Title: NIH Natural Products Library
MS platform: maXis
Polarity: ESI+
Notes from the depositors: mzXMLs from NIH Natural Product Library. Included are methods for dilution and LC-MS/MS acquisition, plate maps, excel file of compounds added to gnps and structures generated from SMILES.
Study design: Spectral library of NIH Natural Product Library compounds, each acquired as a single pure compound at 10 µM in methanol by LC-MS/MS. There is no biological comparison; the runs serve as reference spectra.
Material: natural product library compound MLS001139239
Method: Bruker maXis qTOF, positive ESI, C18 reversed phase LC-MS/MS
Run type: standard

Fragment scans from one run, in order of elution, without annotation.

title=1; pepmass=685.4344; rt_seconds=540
135.0807/4
158.9639/7
180.9842/4
221.0772/4
226.9523/7
270.0751/4
283.2602/8
285.2737/5
297.2821/5
301.2059/4
311.3031/4
317.1350/4
325.3001/4
327.0903/4
339.1539/4
341.0258/6
357.1415/4
371.1649/5
422.8573/4
441.1953/4
496.2764/4
497.2656/4
529.2356/6
530.3809/4
547.2620/4
576.3288/4
577.3575/4
604.9085/5
619.3081/4
641.3574/4
654.6722/4
681.9616/6
682.4451/5
683.4196/6
683.5662/6
685.4341/100

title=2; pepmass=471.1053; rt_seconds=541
95.0161/15
109.0468/18
116.0539/42
118.0850/21
126.1046/15
129.9935/65
158.9576/22
172.1158/100
173.1271/22
174.1183/27
176.0777/29
209.0124/17
210.0784/19
211.0460/16
217.0062/15
234.0464/26
261.1164/5
270.0162/18
272.0182/10
286.0204/14
288.0301/22
318.0075/15
328.2071/20
350.0940/16
368.2893/16
404.9205/8
429.3156/13
469.3999/36
469.4515/17
471.1046/14

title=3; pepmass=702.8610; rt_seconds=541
102.9068/14
108.0430/10
109.0970/11
118.1261/10
119.0624/14
122.0975/20
129.9896/20
135.0021/10
153.0783/10
158.9609/34
159.9715/25
190.1285/10
199.1187/9
224.9859/9
226.9526/100
228.8896/10
228.9950/10
265.9622/12
305.1671/9
362.9266/26
363.9061/13
368.1633/11
402.2096/9
410.9423/10
411.1481/10
413.8849/11
460.8108/12
480.2377/15
566.4324/9
579.9611/9
594.3763/10
633.3130/10
635.3130/11
669.4414/12
669.9562/11
701.0963/15

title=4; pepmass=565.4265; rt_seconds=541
112.0813/13
113.9794/9
144.8919/12
158.9641/57
159.0128/9
159.9655/10
170.2139/12
180.0962/8
184.8901/9
185.8793/10
226.9527/44
281.2937/14
282.2822/9
282.3001/10
296.1562/10
306.9531/8
310.3133/9
313.1246/10
315.9095/9
347.4138/11
362.9306/11
369.2140/12
371.3472/9
397.2392/12
424.3234/12
446.6759/12
469.0329/9
499.3756/9
531.3664/9
549.1769/10
562.3856/15
562.5355/12
562.8520/9
563.3768/40
563.5941/9
565.4258/100

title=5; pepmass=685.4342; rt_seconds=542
123.9369/6
129.8375/6
145.9624/5
174.0892/7
215.1278/6
216.9152/5
221.1007/5
226.9491/14
229.1485/5
243.9411/6
256.7190/6
263.1205/6
265.9543/5
287.1928/5
297.2892/7
311.2951/6
320.8637/8
329.2461/5
343.2307/5
362.1860/7
374.2986/5
380.0232/7
381.1414/6
383.1257/5
413.2005/5
480.1806/7
562.4276/6
586.3048/6
608.4229/6
611.7019/5
627.4857/7
651.4419/5
677.0219/5
682.3821/6
683.4338/16
685.4323/100

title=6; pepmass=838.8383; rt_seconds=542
129.9849/10
135.8474/8
141.9790/9
158.9620/27
175.1244/10
176.1251/12
205.0887/9
209.1158/12
226.7805/9
226.9512/100
227.1733/9
233.9001/8
243.0529/9
256.2536/10
354.1198/9
359.8810/10
362.9279/31
364.9339/9
371.1656/16
406.2549/9
430.9160/18
430.9747/9
506.2794/9
519.6771/10
537.3936/9
614.0029/9
622.9222/11
647.4349/9
698.4948/9
730.5416/10
731.5318/14
768.5345/9
770.8758/9
834.8145/9
835.4338/11
835.5219/14

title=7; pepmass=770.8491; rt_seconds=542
108.0787/11
117.0899/8
122.0914/9
158.9648/44
159.9629/9
186.1248/10
189.1361/11
204.0866/8
210.9012/12
216.9283/9
226.9491/100
227.9389/9
227.9599/8
228.9497/10
265.9638/11
294.9410/18
329.0294/9
362.9264/23
366.8009/9
373.4020/10
413.2612/8
430.9254/9
437.1906/8
439.1947/12
446.8736/9
487.3379/8
501.3434/10
522.8170/8
565.1307/8
591.3954/8
600.8958/12
608.3935/11
608.4474/8
644.1473/9
654.7277/9
702.6566/9

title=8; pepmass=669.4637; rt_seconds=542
128.9567/12
129.9819/15
158.9709/19
175.9588/20
188.0237/14
226.2563/13
226.9034/16
226.9540/47
246.0440/17
283.2596/33
284.2679/18
294.9483/12
299.2847/12
301.2224/14
306.7997/14
311.2948/80
312.2869/23
314.2985/18
329.2461/14
354.8280/18
369.1451/12
373.2674/13
430.6938/18
430.9123/25
433.9133/15
504.7540/13
518.3259/14
537.3983/13
599.2722/13
608.4327/12
631.3705/16
647.4096/19
669.4664/100

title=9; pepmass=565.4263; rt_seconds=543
129.9873/12
144.0141/13
158.9642/100
159.9689/18
202.9680/9
204.9350/11
215.1310/10
216.9386/17
219.0959/12
221.1423/10
222.9812/11
223.0823/15
226.9534/72
241.1424/13
244.9590/11
261.1389/12
281.2984/10
282.2917/18
283.2669/9
285.8690/15
293.1227/10
298.3488/13
305.1533/11
313.3609/13
315.0579/21
378.2099/10
378.8566/10
509.0653/11
516.3978/10
562.4037/13
562.5925/12
562.8477/10
563.3770/69
563.6313/10
563.7505/13
565.4247/59

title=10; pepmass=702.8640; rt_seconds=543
122.0952/31
140.1519/11
140.9305/9
150.9092/10
156.9864/9
158.9645/75
190.1285/11
190.1477/9
191.1178/10
211.1125/14
226.0589/11
226.9499/100
235.1836/9
294.9381/10
298.9270/12
310.0332/12
317.9330/13
322.7779/10
324.1560/10
361.1322/9
362.9295/16
364.9396/10
441.8770/10
456.8459/9
464.7419/9
477.3242/9
530.3489/9
538.8716/10
591.3781/11
603.4410/12
608.4137/12
633.4434/11
634.4105/11
642.4669/12
661.2838/10
698.9637/11

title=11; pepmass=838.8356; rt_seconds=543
120.0876/7
122.0938/8
134.9998/9
149.0932/7
156.9440/6
158.9628/44
159.9706/7
160.9690/8
173.0694/7
204.9863/7
226.2744/10
226.9515/100
227.9584/17
244.9216/7
245.9350/7
255.0541/9
256.9043/7
294.9382/13
296.8968/7
300.8883/7
329.2546/9
332.8460/9
351.0443/7
362.9231/11
363.9251/18
376.1767/7
387.2550/8
389.8601/7
425.1319/9
485.9027/8
498.9022/12
566.8786/7
566.9163/7
728.5103/7
821.2362/7
835.5228/9

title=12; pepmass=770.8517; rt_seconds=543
108.0793/13
116.9869/14
145.9986/13
156.9814/12
158.9613/69
161.0246/15
186.1210/11
188.1331/11
226.9527/100
227.9512/18
227.9722/14
236.2103/14
243.9507/14
265.9654/11
272.8987/12
292.8570/11
294.9417/20
327.9800/12
330.2367/11
331.9860/14
337.1373/12
337.9235/11
342.2730/11
362.9236/32
363.9327/14
411.2329/13
421.2627/14
430.8949/26
437.8739/14
473.0637/13
493.2085/12
498.9048/11
595.4444/14
608.4041/12
675.9096/14
685.4277/15

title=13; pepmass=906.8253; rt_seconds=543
129.9828/9
157.0837/9
158.9632/11
159.0003/10
205.0547/9
226.9499/100
227.9482/9
242.9290/11
243.9435/12
257.1212/9
265.9663/10
293.7193/10
294.9359/16
311.9321/11
314.1083/19
315.9063/9
320.8641/10
329.2370/10
331.1235/9
362.9271/23
363.9327/16
393.1682/11
429.0972/10
430.9126/27
434.8999/11
498.9106/12
512.7047/11
550.7690/10
566.4415/17
566.8833/14
608.4156/10
624.8666/11
734.5233/9
741.4006/9
742.3928/12
795.0293/11

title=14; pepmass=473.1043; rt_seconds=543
116.0512/59
117.0448/20
117.0642/28
123.1163/28
128.1400/25
172.1117/100
172.1344/38
173.1113/26
174.1107/26
184.1441/28
185.1394/20
191.9772/16
200.9541/33
204.2574/13
229.1035/21
271.0278/30
284.0245/38
289.0309/32
324.0772/28
437.1786/16
471.3285/31
471.3368/22

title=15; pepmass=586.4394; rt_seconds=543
129.8489/40
129.9919/29
174.9413/34
226.9561/23
243.9383/26
250.0629/32
251.0679/25
255.2417/28
257.1691/26
268.1520/25
281.3028/30
282.1558/26
283.2636/28
299.9086/25
306.1283/43
307.1271/26
320.7714/26
333.1802/35
362.1892/63
363.1895/24
414.4074/22
418.2455/56
419.2560/39
459.3081/26
474.0377/28
474.3094/100
475.3170/57
530.3753/39
531.3929/36
554.3669/25
583.4537/31
583.9271/30
584.3360/23
584.3932/59
584.5717/26
584.8798/25

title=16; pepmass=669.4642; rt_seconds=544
129.9873/28
150.9752/20
158.9625/68
158.9828/27
178.9443/19
219.1725/22
226.9478/100
265.9654/21
283.2630/40
284.2729/28
294.9383/23
298.9237/19
311.1943/19
311.2919/94
338.9123/20
352.8427/24
358.3274/21
362.9263/22
397.2158/26
410.2890/24
422.2437/21
430.9159/21
444.2650/21
459.3039/19
463.3265/22
478.3815/35
596.3821/23
601.4429/21
606.9222/29
608.4261/19
629.5272/22
636.8944/28
665.9187/19
666.4783/21
667.9593/21
669.4632/81

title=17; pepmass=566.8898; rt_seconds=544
156.9444/14
156.9867/15
158.9656/49
159.9626/12
162.9425/18
173.0828/13
184.8853/14
217.9460/14
226.9506/100
228.9474/15
282.2735/19
282.8155/13
294.9355/17
298.3188/11
298.9133/12
299.3579/19
305.6652/11
309.3228/19
312.3090/23
327.0154/14
357.1385/12
382.2781/16
384.0936/20
391.8208/18
429.3454/13
447.8474/14
484.2073/14
484.5928/16
521.5769/14
523.3922/11
560.8525/17
563.3732/23
564.3873/37
565.1323/23
565.2839/13
565.3483/19

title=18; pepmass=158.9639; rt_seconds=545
103.0524/36
144.0789/33
145.0782/100
146.0828/45
148.0939/26

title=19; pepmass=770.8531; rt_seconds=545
108.0849/11
116.8793/8
154.0505/8
157.1040/7
158.9648/36
184.1634/7
189.1394/8
192.0548/8
197.9665/10
226.9523/100
276.9353/8
288.1693/8
289.9153/9
294.9239/11
294.9560/11
335.2296/9
339.0373/11
345.1703/12
356.1801/10
362.9258/19
363.9259/12
401.9431/10
422.8705/7
425.0010/10
437.1961/11
473.0847/11
483.3318/8
514.4062/8
525.8494/8
529.1223/8
565.1088/7
589.3902/7
631.4225/8
634.3867/7
665.3962/8
756.0793/8

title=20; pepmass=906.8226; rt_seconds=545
98.9639/6
124.1146/6
131.8664/5
158.1585/8
158.9611/18
161.1209/6
170.0638/6
209.8078/6
217.0830/6
221.0836/7
225.1177/7
226.9499/100
227.9516/6
228.2071/6
265.9649/8
294.1123/5
294.9411/9
296.0132/6
312.2949/5
314.1795/6
318.0402/6
320.2233/7
349.1234/6
362.9254/26
378.1797/5
394.2827/8
414.8135/5
430.9110/30
494.1249/5
498.9345/8
549.2299/6
627.4478/7
631.8076/6
634.8831/7
641.1068/6
680.3424/6

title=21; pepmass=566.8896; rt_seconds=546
126.0803/17
147.9995/21
148.0309/14
158.8752/9
158.9625/74
161.1234/11
184.8880/12
194.0876/11
226.9520/100
227.9564/14
228.9504/15
282.2725/16
283.2576/14
283.2911/12
298.0440/14
303.1615/14
309.3124/13
349.9348/13
357.8612/12
360.1503/14
362.9205/11
364.9442/13
369.2075/13
370.1336/20
387.0718/17
397.2366/14
413.3637/18
414.7650/15
508.2054/11
530.7582/11
556.1691/12
563.3794/18
564.3794/13
564.4799/11
565.1279/12
565.3124/12

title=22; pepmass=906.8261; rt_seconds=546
135.0047/13
149.1373/13
158.9635/57
196.1198/13
204.8158/10
208.2454/14
216.9247/12
226.9521/100
228.9715/12
230.9364/10
238.9043/11
242.9327/13
243.9420/13
273.9031/11
283.2754/12
294.9405/11
298.0234/11
304.1396/11
313.2982/11
331.1097/10
362.7581/13
362.9309/39
371.1759/11
391.0802/13
405.1619/11
430.9141/26
487.3220/11
498.8844/11
503.8707/12
566.8992/13
570.8723/11
615.3619/13
634.8632/11
661.8689/13
702.8541/11
890.4847/12

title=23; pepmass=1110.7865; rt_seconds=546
122.0061/22
135.0024/16
158.9455/22
172.1154/17
226.9161/19
226.9516/100
227.9585/33
243.9424/14
265.9604/17
284.8341/18
289.9900/16
298.9105/14
336.9298/17
343.0991/13
362.9274/32
371.1567/16
383.9182/14
387.1697/16
430.9191/67
434.1055/17
434.8938/16
456.9406/16
463.8247/14
479.2667/14
498.9044/24
504.7825/15
556.8641/14
565.4150/24
566.8967/23
634.8781/27
702.8857/18
704.8659/14
708.5379/14
899.0578/15
935.2394/15
1078.7588/17

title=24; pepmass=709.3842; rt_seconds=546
107.0712/38
107.9669/38
122.0959/79
158.9608/81
159.0509/43
162.9425/53
197.9750/38
200.9574/51
216.9188/55
226.9461/70
242.9327/40
258.0002/39
260.8630/47
265.9569/40
302.2187/43
303.2274/39
311.9539/43
329.2544/40
359.2104/41
366.8898/42
392.2895/37
399.3100/48
411.2097/42
418.2705/40
419.2684/37
438.1873/49
522.5412/37
552.2988/40
625.5598/52
633.4849/38
661.4286/35
705.5161/100
705.6006/39
706.5261/56
707.4750/73
709.3807/61

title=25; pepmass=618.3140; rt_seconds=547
131.9547/19
158.9642/35
160.0188/13
182.1298/18
191.1347/16
212.9998/18
226.9531/19
237.1016/31
240.9606/27
271.0752/26
299.0826/18
300.0230/17
301.0237/20
315.0591/100
316.0583/23
317.0535/45
318.9105/20
333.0674/89
334.0597/21
334.0749/15
334.0834/19
335.0728/23
336.0681/20
340.3690/13
348.9897/16
501.7552/13
521.2080/41
522.2209/14
523.2241/25
524.2441/13
524.2806/17
557.6534/14
577.2910/13
577.3293/15
582.8276/14
616.5873/18

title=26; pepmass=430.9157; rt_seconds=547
121.0469/29
122.8580/23
123.1273/27
152.8911/27
158.9625/40
159.9679/22
173.8425/22
218.7747/28
226.9532/43
276.9377/23
301.1366/32
309.2729/19
311.0431/10
311.2906/100
311.8404/22
312.2936/52
312.3467/22
312.8640/11
313.0717/6
313.2985/22
314.1750/6
317.9718/8
365.0990/12
416.1552/30
429.2502/22
429.3157/41
429.3730/22

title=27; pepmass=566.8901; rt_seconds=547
135.0043/16
140.8146/12
156.9496/15
156.9938/13
158.9650/44
159.9654/13
160.1920/15
160.9688/11
177.1409/13
184.8874/14
203.0473/17
226.7715/11
226.8344/15
226.9510/100
227.9574/17
241.0958/14
255.0507/14
281.2870/16
282.3061/12
284.9037/16
301.2161/12
310.3239/21
362.9382/14
395.3176/13
399.2212/16
434.8757/15
472.0508/11
480.7346/11
487.3599/13
528.6310/14
548.2118/14
563.3760/22
564.3718/33
564.4307/15
565.1544/12
565.3567/11

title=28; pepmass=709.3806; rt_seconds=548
100.9215/73
122.0958/84
123.0941/51
158.9665/59
163.0182/64
181.0858/55
189.2292/56
190.1722/49
199.1326/72
201.9993/53
216.1010/60
216.9273/49
218.9249/55
226.9431/53
229.9989/64
233.1944/52
238.9066/61
242.9325/79
283.2700/61
302.0803/52
311.3415/75
357.1525/49
362.9117/51
378.8950/59
425.1110/61
434.8923/60
487.1974/63
538.3769/64
596.4107/56
606.6470/52
609.4347/59
659.1761/71
706.3936/56
707.3811/52
707.4299/60
707.4968/100

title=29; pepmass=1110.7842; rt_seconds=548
111.9991/28
130.0258/28
158.9624/82
162.0312/30
174.9385/32
226.9513/93
294.9586/28
299.0197/28
361.3021/34
362.9205/95
363.9324/29
420.8865/29
425.8869/27
430.9191/100
431.9127/30
436.2299/32
442.8646/27
471.0997/32
478.6815/32
498.7843/27
498.8962/43
500.9024/26
555.8154/27
566.4346/29
566.8668/29
566.9070/49
627.3112/24
685.4114/24
728.8159/25
731.6987/27
749.6820/24
770.8759/26
771.1909/24
804.8401/24
826.7888/24
984.0702/32

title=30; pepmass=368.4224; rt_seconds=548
163.1478/9
193.2034/20
197.1127/18
202.7637/17
309.7631/9
312.2060/20
320.0834/16
320.1119/19
321.0919/12
322.3307/20
324.3299/16
325.0952/5
325.3178/10
326.3381/22
329.0078/10
354.1422/17
362.9193/16
366.0808/9
368.4219/100

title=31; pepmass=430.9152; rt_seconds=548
126.1065/23
158.9662/75
159.9701/32
166.8135/18
184.8844/13
191.0402/27
226.9616/46
227.1279/8
235.1371/25
246.9841/30
256.2691/27
286.1678/24
310.2742/26
311.2952/100
312.2930/33
312.3531/5
313.2966/21
314.2943/27
315.2725/29
355.1798/21
365.0946/20
414.3860/21
428.2100/19
429.2939/6
429.3310/19

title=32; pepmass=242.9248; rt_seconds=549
123.1138/84
140.1397/95
173.1134/71
211.1177/52
225.1525/100
231.1106/59

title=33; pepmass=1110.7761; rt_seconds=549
129.9847/33
158.9627/29
183.2157/26
216.9177/27
226.9507/100
227.9535/25
294.9341/19
296.8650/21
359.0161/24
362.9325/42
364.9309/25
374.9066/24
375.8977/22
388.9831/24
398.8506/19
401.9451/33
420.9020/24
427.2632/20
430.9078/70
434.8998/25
435.2444/22
447.2473/23
471.1008/50
498.9136/25
556.8564/19
566.4221/19
572.5396/21
592.8181/21
597.8784/22
636.9127/20
702.8683/20
706.7129/29
720.3550/20
953.6451/19
971.7511/25
1107.7343/19

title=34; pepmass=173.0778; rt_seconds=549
117.0531/29
117.0703/28
129.0469/39
140.9467/49
141.0625/35
144.0854/22
145.0796/47
146.0848/36
157.0932/35
158.1177/15
159.0907/56
160.1026/100

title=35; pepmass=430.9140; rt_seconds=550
109.0926/21
123.9747/21
144.9927/26
153.1276/23
158.9688/28
182.8930/21
199.9509/14
226.9469/30
228.7652/19
228.9137/7
243.1245/9
247.0818/23
288.8177/10
289.1662/23
311.2963/100
311.6895/9
312.3015/31
313.2340/19
314.2846/8
314.7329/7
340.3572/15
429.1713/15
429.2992/18
429.3363/14

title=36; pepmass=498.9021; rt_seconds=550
158.9668/88
226.9532/71
243.1462/68
252.8734/73
269.7906/29
281.0370/52
298.8616/59
333.1547/88
354.1013/59
363.1054/89
366.8927/62
437.2160/43
496.2409/64
496.3429/100

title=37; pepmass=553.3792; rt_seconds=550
148.1202/31
176.0672/33
187.0290/36
238.9252/26
240.9168/22
251.9328/25
298.3514/35
299.3452/54
314.1823/49
339.7003/58
406.4599/28
416.2002/41
527.8720/29
527.9599/62
528.6277/49
550.3487/39
550.5943/22
550.6388/54
551.3325/34
551.3738/67
551.4371/43
551.6101/36
551.6417/100
553.3831/76

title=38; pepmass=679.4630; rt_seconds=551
104.0446/26
158.9658/18
200.8582/24
226.9485/23
238.9129/37
273.1750/25
297.3153/39
306.9081/17
307.1138/30
320.2297/17
327.8034/28
333.1874/30
339.1576/27
366.7402/21
371.1596/17
383.1689/30
396.4664/24
426.4337/17
439.1849/23
439.2127/30
444.8567/19
456.7821/20
457.8078/17
461.9223/22
495.2832/18
495.3413/27
496.2675/17
551.3156/22
607.3733/17
632.2516/17
651.4628/23
655.6810/32
676.6807/21
677.3643/20
677.4804/40
679.4569/100

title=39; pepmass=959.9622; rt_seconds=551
158.9617/20
201.1094/19
216.9184/15
226.7957/15
226.9470/100
235.9290/18
236.1706/17
238.9653/20
270.9623/19
301.2129/22
302.1394/16
306.8977/15
311.2927/16
321.1387/16
367.1978/22
386.8596/26
388.8470/18
407.0581/18
444.8736/19
470.8067/20
474.7925/16
499.8033/25
516.7462/18
530.8304/16
542.7783/15
548.7261/20
568.7235/17
590.7621/18
592.8102/16
637.8240/17
656.7569/18
686.7885/17
702.8842/19
727.4579/18
772.6903/18
942.6473/17

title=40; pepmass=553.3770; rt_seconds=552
117.9574/42
128.9524/59
129.9851/58
215.8322/40
221.9719/30
236.9236/46
268.8336/38
283.2502/38
288.3512/5
299.3677/42
404.1400/33
407.1706/38
464.2481/47
495.3059/11
510.2471/24
528.8100/21
550.6031/62
550.6501/25
551.1989/36
551.2316/34
551.3438/20
551.3952/51
551.4794/40
551.6391/100
